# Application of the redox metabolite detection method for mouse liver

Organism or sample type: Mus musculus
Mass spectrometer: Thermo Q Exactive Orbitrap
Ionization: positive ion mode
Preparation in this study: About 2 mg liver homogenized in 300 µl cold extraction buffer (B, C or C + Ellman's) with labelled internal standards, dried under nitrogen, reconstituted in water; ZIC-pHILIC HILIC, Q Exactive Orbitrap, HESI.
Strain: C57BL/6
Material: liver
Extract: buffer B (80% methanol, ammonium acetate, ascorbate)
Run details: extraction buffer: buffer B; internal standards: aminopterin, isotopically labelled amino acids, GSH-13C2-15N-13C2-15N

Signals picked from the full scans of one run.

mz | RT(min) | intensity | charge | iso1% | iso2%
144.102 | 13.44 | 6.0e4 | - | - | -
226.904 | 13.44 | 3.0e4 | - | - | -
611.184 | 13.44 | 2.9e4 | - | - | -
165.113 | 13.44 | 2.9e4 | - | - | -
202.069 | 13.44 | 2.6e4 | - | - | -
135.081 | 13.44 | 2.6e4 | - | - | -
332.999 | 13.44 | 2.5e4 | - | - | -
211.169 | 13.44 | 2.4e4 | - | - | -
220.920 | 13.44 | 2.4e4 | - | - | -
188.129 | 13.44 | 2.2e4 | - | - | -
125.107 | 13.48 | 3.3e4 | - | - | -
220.182 | 13.48 | 3.2e4 | - | - | -
185.117 | 13.48 | 2.8e4 | - | - | -
206.067 | 13.48 | 2.6e4 | - | - | -
550.217 | 13.48 | 2.4e4 | - | - | -
308.091 | 13.48 | 2.3e4 | - | - | -
198.906 | 13.48 | 2.0e4 | - | - | -
162.132 | 13.52 | 3.7e4 | - | - | -
280.105 | 13.52 | 2.7e4 | - | - | -
312.167 | 13.52 | 2.6e4 | - | - | -
186.185 | 13.52 | 2.6e4 | - | - | -
327.253 | 13.52 | 2.6e4 | - | - | -
140.959 | 13.52 | 2.4e4 | - | - | -
476.394 | 13.52 | 2.3e4 | - | - | -
106.086 | 13.52 | 2.3e4 | - | - | -
424.363 | 13.52 | 2.2e4 | - | - | -
131.086 | 13.52 | 2.1e4 | - | - | -
190.050 | 13.55 | 3.5e4 | - | - | -
244.933 | 13.55 | 2.8e4 | - | - | -
141.066 | 13.55 | 2.6e4 | - | - | -
185.092 | 13.55 | 2.5e4 | - | - | -
445.120 | 13.55 | 2.4e4 | - | - | -
116.002 | 13.55 | 2.3e4 | - | - | -
358.980 | 13.55 | 2.2e4 | - | - | -
275.258 | 13.55 | 1.9e4 | - | - | -
184.133 | 13.55 | 1.8e4 | - | - | -
380.241 | 13.59 | 4.2e4 | - | - | -
521.381 | 13.59 | 3.2e4 | - | - | -
664.462 | 13.59 | 3.2e4 | - | - | -
179.128 | 13.59 | 3.2e4 | - | - | -
177.091 | 13.59 | 2.6e4 | - | - | -
220.920 | 13.59 | 2.5e4 | - | - | -
191.128 | 13.59 | 2.4e4 | - | - | -
685.202 | 13.59 | 2.2e4 | - | - | -
212.165 | 13.59 | 2.0e4 | - | - | -
273.960 | 13.63 | 2.7e4 | - | - | -
332.999 | 13.63 | 2.5e4 | - | - | -
72.081 | 13.63 | 2.4e4 | - | - | -
375.937 | 13.63 | 2.4e4 | - | - | -
124.041 | 13.63 | 2.3e4 | - | - | -
332.005 | 13.63 | 2.3e4 | - | - | -
612.181 | 13.63 | 2.0e4 | - | - | -
116.053 | 13.66 | 3.7e4 | - | - | -
435.300 | 13.66 | 2.8e4 | - | - | -
465.376 | 13.66 | 2.4e4 | - | - | -
207.124 | 13.66 | 1.9e4 | - | - | -
274.910 | 13.70 | 3.7e4 | - | - | -
252.159 | 13.70 | 3.4e4 | - | - | -
197.009 | 13.70 | 3.1e4 | - | - | -
468.389 | 13.70 | 2.8e4 | - | - | -
178.131 | 13.70 | 2.4e4 | - | - | -
220.178 | 13.70 | 2.4e4 | - | - | -
173.154 | 13.70 | 2.3e4 | - | - | -
170.925 | 13.70 | 2.1e4 | - | - | -
117.139 | 13.70 | 1.9e4 | - | - | -
180.160 | 13.74 | 2.7e4 | - | - | -
535.265 | 13.74 | 2.2e4 | - | - | -
317.149 | 13.74 | 2.1e4 | - | - | -
183.102 | 13.77 | 2.6e4 | - | - | -
125.038 | 13.77 | 2.6e4 | - | - | -
127.112 | 13.77 | 2.5e4 | - | - | -
203.053 | 13.77 | 2.4e4 | - | - | -
257.967 | 13.77 | 2.2e4 | - | - | -
126.066 | 13.77 | 2.1e4 | - | - | -
141.051 | 13.81 | 7.2e4 | - | - | -
415.042 | 13.81 | 3.2e4 | - | - | -
148.025 | 13.81 | 2.8e4 | - | - | -
157.122 | 13.81 | 2.4e4 | - | - | -
244.191 | 13.84 | 3.2e4 | - | - | -
521.381 | 13.84 | 2.1e4 | - | - | -
316.188 | 13.88 | 6.0e4 | - | - | -
348.070 | 13.88 | 2.2e4 | - | - | -
123.080 | 13.88 | 2.0e4 | - | - | -
122.071 | 13.88 | 2.0e4 | - | - | -
98.984 | 13.92 | 4.6e4 | - | - | -
237.170 | 13.92 | 3.5e4 | - | - | -
214.180 | 13.92 | 3.3e4 | - | - | -
358.980 | 13.92 | 2.5e4 | - | - | -
305.268 | 13.92 | 2.3e4 | - | - | -
165.114 | 13.92 | 2.0e4 | - | - | -
362.211 | 13.92 | 1.9e4 | - | - | -
160.076 | 13.95 | 7.5e4 | - | - | -
714.726 | 13.95 | 6.1e4 | - | - | -
178.123 | 13.95 | 3.1e4 | - | - | -
437.345 | 13.95 | 2.3e4 | - | - | -
244.933 | 13.95 | 2.2e4 | - | - | -
779.517 | 13.99 | 2.6e4 | - | - | -
779.609 | 14.02 | 5.4e4 | - | - | -
157.170 | 14.02 | 5.3e4 | - | - | -
133.097 | 14.02 | 2.6e4 | - | - | -
